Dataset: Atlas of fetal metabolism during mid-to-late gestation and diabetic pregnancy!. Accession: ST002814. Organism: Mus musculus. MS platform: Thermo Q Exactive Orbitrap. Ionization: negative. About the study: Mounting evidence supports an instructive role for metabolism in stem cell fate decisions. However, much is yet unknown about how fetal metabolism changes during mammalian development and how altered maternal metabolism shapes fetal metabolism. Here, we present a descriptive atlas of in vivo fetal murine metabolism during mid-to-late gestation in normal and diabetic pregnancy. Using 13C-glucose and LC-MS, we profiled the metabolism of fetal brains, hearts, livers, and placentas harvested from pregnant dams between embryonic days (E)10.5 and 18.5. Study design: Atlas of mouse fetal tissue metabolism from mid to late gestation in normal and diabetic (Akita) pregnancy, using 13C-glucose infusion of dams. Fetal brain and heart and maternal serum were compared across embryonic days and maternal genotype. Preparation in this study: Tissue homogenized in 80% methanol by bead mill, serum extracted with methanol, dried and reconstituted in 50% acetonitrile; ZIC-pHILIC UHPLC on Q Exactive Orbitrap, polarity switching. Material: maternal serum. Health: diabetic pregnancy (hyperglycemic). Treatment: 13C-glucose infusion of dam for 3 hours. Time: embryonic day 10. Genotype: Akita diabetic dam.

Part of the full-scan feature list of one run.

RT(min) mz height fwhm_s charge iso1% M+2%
4.46 225.0863 3.5e4 25 - - -
4.46 130.0746 3.3e4 25 - - -
4.46 167.0640 3.1e4 47 - - -
4.46 347.1093 2.9e4 26 - - -
4.46 154.0492 2.8e4 35 - - -
4.46 244.1176 2.8e4 72 - - -
4.46 267.0497 2.7e4 13 - - -
4.46 137.9848 2.3e4 77 - - -
4.46 215.0546 1.9e4 44 - - -
4.46 120.0107 1.7e4 25 - - -
4.52 172.9562 3.8e5 35 - - -
4.52 130.1005 1.9e5 13 - - -
4.52 304.0510 1.6e5 19 - - -
4.52 270.1005 1.5e5 25 - - -
4.52 130.0803 1.5e5 16 - - -
4.52 130.1247 1.3e5 32 - - -
4.52 130.0907 1.0e5 35 - - -
4.52 219.0759 9.9e4 22 - - -
4.52 140.0699 8.1e4 91 - - -
4.52 343.0616 8.0e4 32 - - -
4.52 118.0493 6.9e4 29 - - -
4.52 159.0281 6.2e4 35 - - -
4.52 154.9456 6.1e4 35 - - -
4.52 192.0319 6.0e4 29 - - -
4.52 78.9938 5.9e4 22 - - -
4.52 238.1071 5.8e4 256 - - -
4.52 103.0330 5.3e4 86 - - -
4.52 213.1118 5.1e4 29 - - -
4.52 173.9558 4.4e4 32 - - -
4.52 166.0600 4.4e4 32 - - -
4.52 341.1734 3.6e4 13 - - -
4.52 99.0049 3.3e4 35 - - -
4.52 122.0707 3.2e4 38 - - -
4.52 283.1625 3.2e4 13 - - -
4.52 174.9530 2.6e4 19 - - -
4.52 160.9477 2.6e4 140 - - -
4.52 347.1443 2.4e4 13 - - -
4.57 168.0484 1.4e5 284 - - -
4.57 147.0281 1.4e5 35 - - -
4.57 207.0758 9.7e4 19 - - -
